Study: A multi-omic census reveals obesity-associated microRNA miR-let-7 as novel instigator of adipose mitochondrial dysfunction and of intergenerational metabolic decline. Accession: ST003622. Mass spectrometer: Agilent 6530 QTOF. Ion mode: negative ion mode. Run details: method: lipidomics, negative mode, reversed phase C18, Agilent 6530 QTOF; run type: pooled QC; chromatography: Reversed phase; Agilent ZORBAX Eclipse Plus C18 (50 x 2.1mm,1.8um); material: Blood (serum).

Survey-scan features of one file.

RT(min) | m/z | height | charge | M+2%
13.04 | 99.007 | 1.1e3 | - | -
13.04 | 286.185 | 1.1e3 | - | -
13.05 | 799.025 | 1.3e3 | - | -
13.05 | 203.103 | 1.2e3 | - | -
13.05 | 169.062 | 1.4e3 | - | -
13.05 | 410.314 | 1.3e3 | - | -
13.06 | 217.121 | 1.8e3 | - | -
13.06 | 202.034 | 1.5e3 | - | -
13.06 | 384.174 | 1.1e3 | - | -
13.07 | 768.998 | 1.4e3 | - | -
13.07 | 170.008 | 1.2e3 | - | -
13.09 | 271.085 | 1.8e3 | - | -
13.09 | 400.147 | 1.3e3 | - | -
13.09 | 376.100 | 1.1e3 | - | -
13.09 | 303.005 | 1.1e3 | - | -
13.10 | 472.007 | 2.4e3 | - | -
13.10 | 142.116 | 1.3e3 | - | -
13.10 | 241.096 | 1.3e3 | - | -
13.10 | 202.074 | 1.2e3 | - | -
13.11 | 446.203 | 1.4e3 | - | -
13.11 | 384.178 | 1.2e3 | - | -
13.11 | 423.118 | 1.2e3 | - | -
13.11 | 896.995 | 1.1e3 | - | -
13.12 | 225.995 | 1.9e3 | - | -
13.12 | 663.036 | 1.9e3 | - | -
13.12 | 777.008 | 1.3e3 | - | -
13.13 | 551.218 | 2.3e3 | - | -
13.13 | 233.030 | 1.3e3 | - | -
13.13 | 527.992 | 1.3e3 | - | -
13.13 | 422.993 | 1.2e3 | - | -
13.14 | 341.111 | 1.9e3 | - | -
13.15 | 325.183 | 1.3e3 | - | -
13.15 | 142.119 | 1.2e3 | - | -
13.15 | 423.127 | 1.3e3 | - | -
13.16 | 100.999 | 2.5e3 | - | -
13.16 | 465.017 | 1.3e3 | - | -
13.17 | 294.180 | 1.1e3 | - | -
13.18 | 203.033 | 1.8e3 | - | -
13.18 | 487.305 | 1.7e3 | - | -
13.18 | 718.013 | 1.6e3 | - | -
13.18 | 531.009 | 1.6e3 | - | -
13.18 | 568.997 | 1.3e3 | - | -
13.18 | 415.307 | 1.2e3 | - | -
13.18 | 1019.010 | 1.1e3 | - | -
13.19 | 529.032 | 1.8e3 | - | -
13.19 | 284.268 | 1.2e3 | - | -
13.19 | 851.002 | 1.2e3 | - | -
13.19 | 269.240 | 1.2e3 | - | -
13.19 | 179.058 | 1.1e3 | - | -
13.19 | 299.147 | 1.1e3 | - | -
13.20 | 311.167 | 1.4e3 | - | -
13.20 | 421.153 | 1.1e3 | - | -
13.20 | 285.034 | 1.1e3 | - | -
13.20 | 422.136 | 1.5e3 | - | -
13.20 | 325.187 | 1.2e3 | - | -
13.20 | 169.064 | 1.2e3 | - | -
13.20 | 303.002 | 1.1e3 | - | -
13.21 | 209.008 | 1.5e3 | - | -
13.22 | 958.985 | 1.2e3 | - | -
13.22 | 978.996 | 1.1e3 | - | -
13.23 | 528.985 | 2.2e3 | - | -
13.23 | 146.970 | 1.6e3 | - | -
13.23 | 613.014 | 1.5e3 | - | -
13.23 | 221.003 | 1.2e3 | - | -
13.23 | 367.031 | 1.2e3 | - | -
13.23 | 404.992 | 1.1e3 | - | -
13.24 | 102.935 | 1.4e3 | - | -
13.24 | 363.987 | 1.1e3 | - | -
13.24 | 270.092 | 1.5e3 | - | -
13.24 | 799.042 | 1.3e3 | - | -
13.24 | 353.209 | 1.3e3 | - | -
13.24 | 157.084 | 1.1e3 | - | -
13.25 | 375.003 | 1.2e3 | - | -
13.25 | 181.065 | 1.1e3 | - | -
13.25 | 401.137 | 1.1e3 | - | -
13.26 | 520.968 | 2.1e3 | - | -
13.26 | 775.611 | 1.7e3 | - | -
13.27 | 179.061 | 1.2e3 | - | -
13.27 | 446.207 | 1.2e3 | - | -
13.28 | 308.004 | 1.8e3 | - | -
13.28 | 857.005 | 1.4e3 | - | -
13.28 | 309.176 | 1.3e3 | - | -
13.28 | 142.118 | 1.2e3 | - | -
13.29 | 650.993 | 1.4e3 | - | -
13.29 | 706.977 | 1.1e3 | - | -
13.30 | 531.015 | 1.5e3 | - | -
13.30 | 620.031 | 1.1e3 | - | -
13.31 | 375.179 | 1.7e3 | - | -
13.31 | 374.994 | 1.2e3 | - | -
13.31 | 410.316 | 1.2e3 | - | -
13.32 | 356.967 | 1.7e3 | - | -
13.32 | 359.187 | 1.2e3 | - | -
13.33 | 469.206 | 3.0e3 | - | -
13.33 | 311.166 | 1.6e3 | - | -
13.33 | 212.101 | 1.2e3 | - | -
13.33 | 527.995 | 1.1e3 | - | -
13.33 | 584.950 | 1.1e3 | - | -
13.34 | 261.138 | 1.4e3 | - | -
13.34 | 423.131 | 1.2e3 | - | -
13.34 | 897.002 | 1.1e3 | - | -
13.34 | 464.137 | 1.5e3 | - | -
13.34 | 531.008 | 1.3e3 | - | -
13.34 | 963.023 | 1.1e3 | - | -
13.35 | 859.017 | 1.3e3 | - | -
13.35 | 527.991 | 1.2e3 | - | -
13.36 | 447.031 | 2.8e3 | - | -
13.36 | 382.134 | 1.3e3 | - | -
13.36 | 422.134 | 1.2e3 | - | -
13.37 | 209.006 | 1.8e3 | - | -
13.37 | 382.136 | 1.2e3 | - | -
13.38 | 472.008 | 2.6e3 | - | -
13.38 | 225.997 | 2.2e3 | - | -
13.38 | 478.991 | 1.2e3 | - | -
13.38 | 523.332 | 1.1e3 | - | -
13.39 | 528.983 | 2.3e3 | - | -
13.39 | 241.095 | 1.4e3 | - | -
13.39 | 446.204 | 1.3e3 | - | -
13.39 | 363.985 | 1.2e3 | - | -
13.39 | 498.020 | 1.1e3 | - | -
13.39 | 100.999 | 2.4e3 | - | -
13.39 | 253.032 | 2.1e3 | - | -
13.39 | 101.017 | 1.8e3 | - | -
13.39 | 423.121 | 1.2e3 | - | -
13.40 | 609.997 | 1.3e3 | - | -
13.40 | 445.990 | 1.2e3 | - | -
13.40 | 169.061 | 1.2e3 | - | -
13.41 | 551.216 | 2.4e3 | - | -
13.41 | 197.964 | 1.6e3 | - | -
13.41 | 711.025 | 1.1e3 | - | -
13.42 | 422.991 | 1.3e3 | - | -
13.43 | 611.004 | 2.6e3 | - | -
13.43 | 319.231 | 1.6e3 | - | -
13.43 | 337.233 | 1.5e3 | - | -
13.43 | 221.005 | 1.1e3 | - | -
13.43 | 309.179 | 1.1e3 | - | -
13.44 | 766.983 | 1.8e3 | - | -
13.44 | 997.012 | 1.3e3 | - | -
13.44 | 620.026 | 1.3e3 | - | -
13.44 | 374.998 | 1.2e3 | - | -
13.44 | 198.038 | 1.1e3 | - | -
13.44 | 370.010 | 1.1e3 | - | -
13.44 | 182.992 | 1.1e3 | - | -
13.44 | 676.993 | 1.1e3 | - | -
13.45 | 233.031 | 1.4e3 | - | -
13.46 | 101.003 | 2.7e3 | - | -
13.46 | 456.027 | 1.3e3 | - | -
13.46 | 195.993 | 1.2e3 | - | -
13.46 | 99.009 | 1.1e3 | - | -
13.47 | 265.149 | 2.3e3 | - | -
13.47 | 528.985 | 2.3e3 | - | -
13.47 | 325.183 | 1.5e3 | - | -
13.47 | 353.212 | 1.3e3 | - | -
13.47 | 367.032 | 1.2e3 | - | -
13.48 | 155.028 | 1.8e3 | - | -
13.48 | 464.140 | 1.6e3 | - | -
13.48 | 221.002 | 1.3e3 | - | -
13.48 | 538.026 | 1.2e3 | - | -
13.49 | 225.026 | 2.3e3 | - | -
13.49 | 422.133 | 1.4e3 | - | -
13.49 | 410.311 | 1.1e3 | - | -
13.49 | 512.352 | 1.1e3 | - | -
13.49 | 520.967 | 2.2e3 | - | -
13.49 | 792.860 | 1.5e3 | - | -
13.49 | 303.002 | 1.3e3 | - | -
13.49 | 195.085 | 1.2e3 | - | -
13.49 | 445.992 | 1.2e3 | - | -
13.50 | 605.002 | 2.3e3 | - | -
13.50 | 370.017 | 1.2e3 | - | -
13.51 | 551.218 | 2.3e3 | - | -
13.51 | 181.073 | 1.1e3 | - | -
13.51 | 656.886 | 1.1e3 | - | -
13.52 | 775.009 | 1.5e3 | - | -
13.52 | 183.077 | 1.2e3 | - | -
13.53 | 286.187 | 1.3e3 | - | -
13.53 | 383.010 | 1.2e3 | - | -
13.53 | 483.133 | 1.1e3 | - | -
13.53 | 1079.009 | 1.1e3 | - | -
13.53 | 101.017 | 1.9e3 | - | -
13.53 | 851.003 | 1.4e3 | - | -
13.53 | 423.117 | 1.3e3 | - | -
13.53 | 733.002 | 1.2e3 | - | -
13.53 | 142.118 | 1.2e3 | - | -
13.53 | 339.197 | 1.1e3 | - | -
13.54 | 146.970 | 1.4e3 | - | -
13.54 | 198.042 | 1.2e3 | - | -
13.55 | 581.038 | 2.0e3 | - | -
13.55 | 446.203 | 1.3e3 | - | -
13.55 | 169.059 | 1.2e3 | - | -
13.56 | 529.005 | 2.5e3 | - | -
13.56 | 581.393 | 1.2e3 | - | -
13.57 | 551.215 | 2.4e3 | - | -
13.57 | 337.234 | 1.1e3 | - | -
13.58 | 611.009 | 2.3e3 | - | -
13.58 | 212.099 | 1.3e3 | - | -
13.58 | 527.993 | 1.2e3 | - | -
13.58 | 202.035 | 1.1e3 | - | -
13.58 | 271.087 | 2.1e3 | - | -
13.58 | 261.136 | 1.3e3 | - | -
13.58 | 294.179 | 1.2e3 | - | -
13.58 | 410.314 | 1.2e3 | - | -
